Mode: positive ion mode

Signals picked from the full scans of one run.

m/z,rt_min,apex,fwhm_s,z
893.497,17.08,3.3e2,11,1
934.531,17.08,2.6e2,11,1
928.568,17.08,1.6e2,11,1
977.554,17.08,8.8e1,14,-
1027.576,17.09,1.2e2,10,-
848.507,17.09,7.6e1,11,1
1028.565,17.09,5.9e1,4,1
910.498,17.09,5.9e1,11,-
888.528,17.10,1.1e2,9,-
909.485,17.10,5.9e1,13,-
949.515,17.10,5.7e1,11,-
952.587,17.10,5.3e1,4,-
827.414,17.10,5.3e1,4,-
933.527,17.11,4.8e2,10,-
853.465,17.11,3.0e2,11,1
594.597,17.11,7.8e1,6,1
182.195,17.11,5.7e1,20,-
564.551,17.11,5.6e1,3,-
632.624,17.12,5.8e1,6,-
895.501,17.12,5.7e1,7,-
1066.579,17.12,5.6e1,11,-
915.471,17.12,9.7e1,9,-
636.635,17.12,6.3e1,4,-
566.568,17.12,6.0e1,30,-
616.573,17.12,5.4e1,8,-
562.534,17.13,5.3e1,29,-
594.601,17.14,8.6e1,34,-
855.477,17.14,5.7e1,13,-
590.568,17.15,6.0e1,9,-
580.584,17.16,6.5e1,3,-
648.650,17.16,5.3e1,5,-
764.541,17.17,4.8e2,7,1
750.530,17.17,4.6e2,6,1
708.518,17.18,4.3e2,7,1
763.525,17.18,4.0e2,8,-
694.504,17.18,3.6e2,7,1
663.461,17.18,2.8e2,6,1
783.509,17.18,2.0e2,4,-
778.553,17.18,7.3e1,4,-
620.615,17.18,7.1e1,23,-
578.572,17.18,6.2e1,3,1
701.414,17.18,5.3e1,5,1
685.444,17.19,3.7e2,7,1
747.535,17.19,9.1e1,7,-
592.585,17.19,6.7e1,27,-
1027.562,17.19,6.3e1,7,-
564.559,17.19,6.2e1,4,-
795.513,17.21,1.8e2,3,1
790.558,17.22,5.7e1,5,-
590.560,17.22,5.5e1,3,-
596.610,17.22,5.5e1,6,-
594.594,17.23,6.4e1,5,1
935.527,17.23,5.4e1,6,-
662.659,17.23,5.3e1,5,-
618.607,17.24,6.3e1,3,-
580.587,17.25,6.8e1,4,-
550.533,17.25,6.0e1,18,-
663.468,17.27,8.8e1,3,-
606.599,17.27,7.6e1,36,-
578.563,17.27,7.1e1,8,-
797.525,17.28,2.7e2,3,1
610.624,17.28,5.8e1,9,-
582.601,17.28,5.7e1,25,-
660.643,17.28,5.4e1,4,-
636.644,17.29,6.7e1,28,-
590.573,17.29,5.5e1,4,-
608.617,17.31,8.0e1,38,-
622.632,17.31,7.0e1,31,-
618.595,17.31,6.1e1,7,1
662.658,17.31,6.0e1,8,-
576.553,17.31,5.5e1,8,-
538.533,17.32,5.8e1,20,-
775.544,17.34,1.2e2,5,1
644.614,17.34,5.7e1,7,-
632.617,17.34,5.8e1,7,1
764.538,17.35,6.1e1,6,-
578.573,17.35,5.9e1,4,-
538.541,17.35,5.7e1,14,-
610.632,17.35,5.6e1,7,-
632.610,17.35,5.3e1,5,1
592.586,17.36,6.9e1,23,-
568.585,17.37,5.3e1,22,-
564.553,17.38,6.9e1,17,1
580.581,17.38,6.9e1,7,-
646.631,17.38,6.6e1,22,-
604.583,17.41,7.6e1,22,-
618.605,17.41,7.0e1,4,-
566.573,17.41,6.6e1,30,-
797.517,17.45,8.5e3,4,1
814.505,17.45,2.9e2,6,-
846.572,17.45,7.0e1,4,-
777.546,17.45,5.9e1,3,-
792.569,17.45,5.0e3,5,1
806.587,17.45,3.8e3,3,1
1572.063,17.45,2.4e3,4,1
613.486,17.45,2.1e3,4,1
820.600,17.45,9.2e2,3,1
862.613,17.45,7.0e2,3,1
859.609,17.45,3.0e2,3,1
1567.109,17.45,2.6e2,4,1
854.584,17.45,2.1e2,3,1
843.534,17.45,1.9e2,4,1
780.533,17.45,1.6e2,4,-
836.587,17.45,1.3e2,4,1
595.479,17.45,1.3e2,5,-
335.267,17.45,1.1e2,4,-
740.504,17.45,1.0e2,4,-
796.544,17.45,1.0e2,4,-
757.532,17.45,9.5e1,3,1
818.582,17.46,1.8e2,5,1
876.625,17.46,1.6e2,3,1
686.457,17.46,1.1e2,5,1
1588.024,17.46,5.8e1,4,1
813.501,17.47,5.8e2,7,-
1546.013,17.47,5.5e1,4,-
771.473,17.48,9.0e2,6,1
731.442,17.48,6.3e2,6,1
691.410,17.48,5.2e2,6,1
766.514,17.48,2.6e2,5,1
726.479,17.48,1.9e2,5,1
833.486,17.48,1.4e2,6,1
815.503,17.48,1.4e2,6,-
748.449,17.48,1.3e2,5,1
787.455,17.48,1.1e2,6,-
788.484,17.48,9.7e1,4,-
805.488,17.48,7.3e1,3,-
753.414,17.49,2.6e2,6,1
865.515,17.49,1.4e2,3,1
707.392,17.50,7.1e1,7,-
954.628,17.50,7.7e1,7,-
592.579,17.50,6.6e1,6,-
580.589,17.50,6.3e1,6,-
660.642,17.50,5.3e1,20,-
650.658,17.51,6.5e1,18,-
618.606,17.51,5.8e1,7,-
566.566,17.52,7.2e1,7,-
590.561,17.52,6.1e1,8,-
661.480,17.52,5.6e1,6,1
550.539,17.52,5.4e1,16,-
578.567,17.53,7.0e1,11,-
620.611,17.53,6.6e1,4,-
648.646,17.53,6.0e1,35,1
933.521,17.53,5.5e1,8,-
961.594,17.54,1.9e2,11,1
956.638,17.54,6.2e1,8,-
576.548,17.54,5.5e1,7,-
960.583,17.55,1.2e2,18,-
624.648,17.55,6.1e1,18,-
632.618,17.55,5.5e1,9,-
634.627,17.56,7.5e1,33,-
552.553,17.56,6.4e1,38,-
182.195,17.56,5.8e1,7,-
962.589,17.57,8.0e1,9,-
959.580,17.58,2.0e2,21,-
429.368,17.61,7.6e1,4,-
468.110,17.62,1.2e2,3,-
226.957,17.62,7.2e1,10,-
467.110,17.63,2.4e2,3,-
634.634,17.65,6.5e1,7,-
590.567,17.65,6.2e1,15,-
338.344,17.65,5.7e1,5,-
550.532,17.65,5.4e1,6,-
265.969,17.66,5.6e1,6,-
604.574,17.67,6.2e1,4,-
650.653,17.67,5.8e1,4,-
552.550,17.68,6.1e1,9,-
568.583,17.69,5.7e1,22,1
582.595,17.69,5.5e1,11,-
664.674,17.70,6.2e1,5,-
594.594,17.71,7.2e1,4,-
620.617,17.72,8.5e1,6,-
564.553,17.72,7.1e1,15,-
618.599,17.72,6.6e1,8,-
636.651,17.72,6.6e1,13,-
580.584,17.73,7.4e1,12,-
767.510,17.73,6.4e1,3,-
608.614,17.74,8.2e1,7,-
606.596,17.74,7.8e1,4,1
578.573,17.74,7.2e1,7,-
594.605,17.74,6.3e1,4,-
538.540,17.74,5.3e1,6,-
759.511,17.75,7.0e1,4,-
596.619,17.75,6.2e1,6,-
630.605,17.75,5.4e1,5,-
650.663,17.76,6.2e1,4,-
632.619,17.76,5.3e1,7,-
566.570,17.78,7.2e1,13,-
144.983,17.79,4.4e2,13,1
103.959,17.79,1.6e2,5,-
105.958,17.79,9.2e1,3,-
486.828,17.80,5.1e2,3,1
527.856,17.80,2.6e2,3,-
100.510,17.81,4.9e2,2,-
449.796,17.81,4.1e2,2,-
149.956,17.81,3.5e2,3,-
494.817,17.81,2.6e2,2,-
467.806,17.81,1.7e2,3,-
451.797,17.81,1.5e2,2,-
447.804,17.81,1.1e2,2,-
484.838,17.81,9.1e1,4,-
954.620,17.81,9.1e1,5,-
446.806,17.81,5.5e1,3,-
112.018,17.82,4.8e2,3,-
139.989,17.82,3.4e2,3,-
143.964,17.82,3.3e2,2,-
140.999,17.82,2.1e2,2,-
111.523,17.82,1.7e2,3,-
102.510,17.82,1.1e2,2,-
190.986,17.82,1.0e2,2,-
421.803,17.82,9.6e1,3,-
192.984,17.82,5.7e1,4,-
243.891,17.83,1.1e2,5,-
270.893,17.83,1.1e2,4,-
284.913,17.83,6.6e1,4,-
139.932,17.83,5.8e1,3,-
303.889,17.83,1.2e2,3,-
239.895,17.83,7.4e1,6,-
274.865,17.84,8.9e1,5,-
282.919,17.86,1.0e2,4,-
254.919,17.86,5.7e1,6,-
241.887,17.87,4.5e2,7,1
253.910,17.87,5.3e1,6,-
213.895,17.88,7.7e1,5,-
172.961,17.89,1.3e2,3,-
199.984,17.90,9.2e1,3,-
131.934,17.90,8.0e1,7,-
111.985,17.91,9.8e1,7,-
158.964,17.92,4.8e2,19,-
112.963,17.92,5.9e1,17,-
303.890,17.94,8.8e1,6,-
182.986,17.95,1.9e2,3,-
130.969,17.96,2.6e2,21,-
128.955,17.96,2.0e2,19,-
154.994,17.96,1.8e2,13,-
110.020,17.97,2.0e2,17,-
408.791,17.97,7.6e1,7,-
169.982,17.97,5.8e1,16,-
111.980,17.98,1.2e2,6,-
453.784,17.98,6.1e1,6,-
142.966,17.99,7.1e1,32,-
147.972,17.99,6.3e1,11,-
182.988,18.00,1.9e2,11,1
159.972,18.01,7.2e1,13,-
171.998,18.01,6.7e1,15,-
259.895,18.02,5.6e1,4,-
113.963,18.03,6.0e2,28,-
114.970,18.03,7.1e1,24,-
287.895,18.05,1.2e2,17,-
139.969,18.05,7.2e1,33,-
258.891,18.05,1.8e2,28,-
408.794,18.10,7.4e1,20,-
363.797,18.12,6.2e1,16,-
246.868,18.16,1.7e2,21,-
111.973,18.16,6.8e1,14,-
141.959,18.20,6.3e2,48,-
186.959,18.21,6.0e1,6,-
128.955,18.41,7.8e1,18,-
246.866,18.45,6.7e1,3,-
118.946,18.82,7.1e1,56,-
